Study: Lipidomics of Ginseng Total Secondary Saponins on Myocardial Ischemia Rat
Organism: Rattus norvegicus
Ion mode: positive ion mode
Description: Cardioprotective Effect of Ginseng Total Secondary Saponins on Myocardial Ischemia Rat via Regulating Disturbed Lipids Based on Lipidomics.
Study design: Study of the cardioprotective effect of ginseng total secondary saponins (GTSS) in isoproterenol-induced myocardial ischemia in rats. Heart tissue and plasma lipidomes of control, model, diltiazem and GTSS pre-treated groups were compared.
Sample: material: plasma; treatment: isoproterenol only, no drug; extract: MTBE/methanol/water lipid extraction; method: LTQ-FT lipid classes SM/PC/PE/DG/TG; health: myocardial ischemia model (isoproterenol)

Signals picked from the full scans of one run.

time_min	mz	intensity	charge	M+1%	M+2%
13.66	407.857	1.9e4	-	-	-
13.67	648.629	8.9e4	1	47	-
13.69	812.697	1.0e5	1	60	-
13.69	622.613	3.9e4	-	-	-
13.73	777.418	2.5e4	-	-	-
13.77	792.596	1.3e5	-	-	-
13.77	817.718	3.3e4	1	46	-
13.77	696.539	2.3e4	-	-	-
13.77	681.518	1.6e4	-	-	-
13.77	794.603	1.2e4	-	-	-
13.78	829.716	4.3e5	1	52	13
13.78	851.698	3.8e4	-	-	-
13.80	622.577	1.6e5	1	42	8
13.80	668.655	5.2e4	1	42	-
13.80	643.506	3.8e4	-	-	-
13.80	627.532	2.9e4	-	-	-
13.81	810.625	1.6e4	-	-	-
13.81	778.420	1.1e4	-	-	-
13.86	636.629	1.2e5	1	46	-
13.86	618.618	3.2e4	1	54	-
13.87	826.713	1.0e4	-	-	-
13.89	990.755	1.8e4	-	-	-
13.92	940.739	7.1e4	1	53	-
13.92	787.605	1.8e4	-	-	-
13.92	915.784	1.5e4	-	-	-
13.92	706.613	1.4e4	-	-	-
13.92	806.569	9.0e3	-	-	-
13.95	958.750	2.1e4	1	75	-
13.97	1016.771	3.5e4	1	73	-
13.97	682.671	1.8e4	-	-	-
13.97	888.767	9.1e3	-	-	-
13.98	987.685	1.8e4	-	-	-
14.00	966.755	2.5e5	1	67	28
14.01	843.731	6.8e4	1	52	-
14.01	676.660	2.7e4	-	-	-
14.01	971.710	2.0e4	-	-	-
14.03	672.626	5.8e4	1	42	-
14.03	795.628	1.9e4	-	-	-
14.04	650.644	4.7e5	1	47	12
14.04	632.634	1.4e5	1	47	-
14.04	812.655	1.3e5	1	66	17
14.04	863.666	1.5e4	-	-	-
14.04	912.766	1.4e4	-	-	-
14.10	992.771	4.2e5	1	74	28
14.10	914.781	4.0e4	1	43	-
14.10	997.726	2.9e4	1	72	-
14.10	1013.701	2.5e4	-	-	-
14.12	916.798	4.4e4	1	58	-
14.12	916.739	3.2e4	1	72	-
14.15	934.750	2.9e4	-	-	-
14.15	703.500	1.2e4	-	-	-
14.17	759.221	1.6e4	1	59	-
14.17	811.604	1.3e4	-	-	-
14.18	888.765	2.3e4	-	-	-
14.18	588.410	1.7e4	-	-	-
14.18	794.605	1.1e4	-	-	-
14.20	942.755	4.0e5	1	65	24
14.20	947.710	3.2e4	1	64	-
14.20	890.782	2.4e4	1	75	-
14.21	664.660	7.4e4	1	52	-
14.21	646.649	2.8e4	-	-	-
14.21	963.685	2.5e4	1	82	-
14.26	960.765	1.1e4	-	-	-
14.27	968.819	9.6e3	-	-	-
14.29	973.725	7.3e4	1	84	-
14.30	968.770	1.1e6	1	66	23
14.30	989.700	6.2e4	1	79	-
14.30	1019.782	4.8e4	-	-	-
14.30	910.751	3.7e4	1	81	-
14.30	484.385	2.4e4	-	-	-
14.33	533.527	2.8e4	-	-	-
14.33	924.714	2.1e4	-	-	-
14.35	918.755	3.5e5	1	71	21
14.36	964.901	7.8e4	1	62	-
14.39	892.739	8.3e4	1	54	-
14.44	994.786	3.3e5	1	66	27
14.44	916.797	3.7e4	-	-	-
14.44	890.780	3.4e4	-	-	-
14.46	965.700	4.7e4	1	72	-
14.46	892.796	4.3e4	1	49	-
14.46	944.814	1.3e4	-	-	-
14.47	678.676	1.9e4	-	-	-
14.49	918.814	4.1e4	1	71	-
14.50	842.724	1.9e4	-	-	-
14.52	944.770	1.0e6	1	66	21
14.52	688.603	3.9e4	1	62	-
14.52	472.385	2.1e4	-	-	-
14.53	949.726	7.0e4	1	64	-
14.53	681.517	1.6e4	-	-	-
14.55	944.727	3.2e4	1	90	-
14.55	860.734	2.0e4	-	-	-
14.59	714.618	4.1e5	1	48	10
14.59	996.803	1.5e5	1	66	29
14.59	868.739	8.3e4	-	-	-
14.59	843.727	1.6e4	-	-	-
14.61	869.743	7.8e4	-	-	-
14.61	906.755	5.1e4	1	61	-
14.61	566.427	2.8e4	-	-	-
14.61	758.570	2.1e4	-	-	-
14.65	970.786	6.2e5	1	67	-
14.65	856.739	3.8e4	-	-	-
14.65	973.793	3.6e4	-	-	-
14.67	912.765	5.9e4	1	64	-
14.67	886.750	5.2e4	1	83	-
14.67	975.741	3.4e4	-	-	-
14.67	1021.799	2.3e4	-	-	-
14.68	786.600	2.4e4	-	-	-
14.71	894.755	6.5e5	1	57	18
14.73	899.710	3.3e4	-	-	-
14.80	941.700	8.5e4	1	48	-
14.82	920.770	3.3e6	1	63	21
14.82	925.726	1.7e5	1	44	-
14.82	972.784	1.3e5	-	-	-
14.82	460.392	2.2e4	-	-	-
14.85	460.385	5.9e4	2	66	-
14.85	920.664	2.8e4	-	-	-
14.86	946.786	1.3e6	1	64	19
14.86	972.802	1.9e5	1	66	-
14.86	997.799	6.1e4	-	-	-
14.88	896.770	1.7e6	1	69	23
14.88	870.755	8.9e5	1	63	19
14.88	844.739	2.1e5	1	54	-
14.89	920.834	3.1e4	-	-	-
14.94	701.493	2.7e5	-	-	-
14.95	690.595	3.3e4	-	-	-
14.97	814.578	1.6e5	-	-	-
14.98	690.618	1.8e6	1	49	12
15.06	858.754	2.4e5	1	69	-
15.07	972.802	1.7e5	-	-	-
15.07	884.771	5.9e4	-	-	-
15.07	897.824	2.0e4	-	-	-
15.09	901.726	9.8e4	-	-	-
15.10	896.770	2.3e6	1	63	19
15.10	947.781	1.3e5	1	60	-
15.10	902.729	9.4e4	-	-	-
15.15	924.793	4.1e5	-	-	-
15.15	917.700	4.3e4	-	-	-
15.16	679.511	2.7e5	1	38	-
15.16	973.798	1.6e5	-	-	-
15.16	702.497	8.7e4	-	-	-
15.16	922.745	6.1e4	1	74	-
15.19	704.634	1.5e5	1	50	-
15.19	943.714	5.6e4	-	-	-
15.21	927.741	1.2e5	1	66	-
15.21	925.795	9.3e4	-	-	-
15.21	974.819	7.9e4	1	86	-
15.24	922.786	2.1e6	1	62	-
15.27	666.618	4.8e5	1	53	14
15.27	948.802	4.6e5	1	71	25
15.27	878.729	7.9e4	-	-	-
15.27	922.717	2.6e4	-	-	-
15.27	922.827	2.5e4	-	-	-
15.28	873.773	3.1e6	1	28	-
15.28	846.755	4.8e5	-	-	-
15.28	872.734	1.3e5	1	66	-
15.28	820.738	1.0e5	-	-	-
15.30	872.822	4.4e4	-	-	-
15.34	872.770	4.8e6	-	-	-
15.34	847.758	2.3e5	-	-	-
15.34	875.780	2.2e5	-	-	-
15.34	436.385	1.0e5	-	-	-
15.34	436.887	9.7e4	-	-	-
15.34	899.749	7.1e4	-	-	-
15.36	898.786	2.2e6	1	63	17
15.37	877.726	1.1e5	-	-	-
15.37	903.742	5.8e4	-	-	-
15.42	718.649	1.3e5	1	43	-
15.43	924.801	1.1e6	-	-	-
15.43	926.808	2.5e5	-	-	-
15.46	929.757	6.3e4	1	77	-
15.48	925.805	7.6e5	-	-	-
15.48	950.818	3.1e5	1	76	20
15.48	927.811	5.9e4	-	-	-
15.48	976.815	5.6e4	-	-	-
15.52	834.755	2.2e5	1	55	22
15.52	945.731	4.8e4	-	-	-
15.55	860.770	2.4e5	1	70	21
15.55	886.786	1.7e5	1	62	25
15.58	919.715	4.2e4	-	-	-
15.58	449.393	2.7e4	-	-	-
15.60	900.792	2.7e5	1	22	-
15.60	899.750	2.9e4	-	-	-
15.60	462.400	2.7e4	-	-	-
15.60	898.716	1.9e4	-	-	-
15.61	949.796	7.7e4	1	25	-
15.63	903.742	7.6e4	-	-	-
15.63	975.812	6.4e4	-	-	-
15.64	925.764	2.8e4	-	-	-
15.67	566.428	1.6e4	-	-	-
15.72	912.802	5.7e4	1	45	-
15.73	976.833	5.1e4	-	-	-
15.81	793.599	5.2e4	-	-	-
15.81	901.763	4.2e4	-	-	-
15.81	875.814	3.9e4	-	-	-
15.82	874.785	7.6e6	1	60	18
15.82	900.801	2.0e6	-	-	-
15.82	848.770	1.5e6	1	59	19
15.82	925.796	3.0e5	1	63	-
15.82	437.393	1.9e5	2	55	-
15.82	879.741	1.4e5	-	-	-
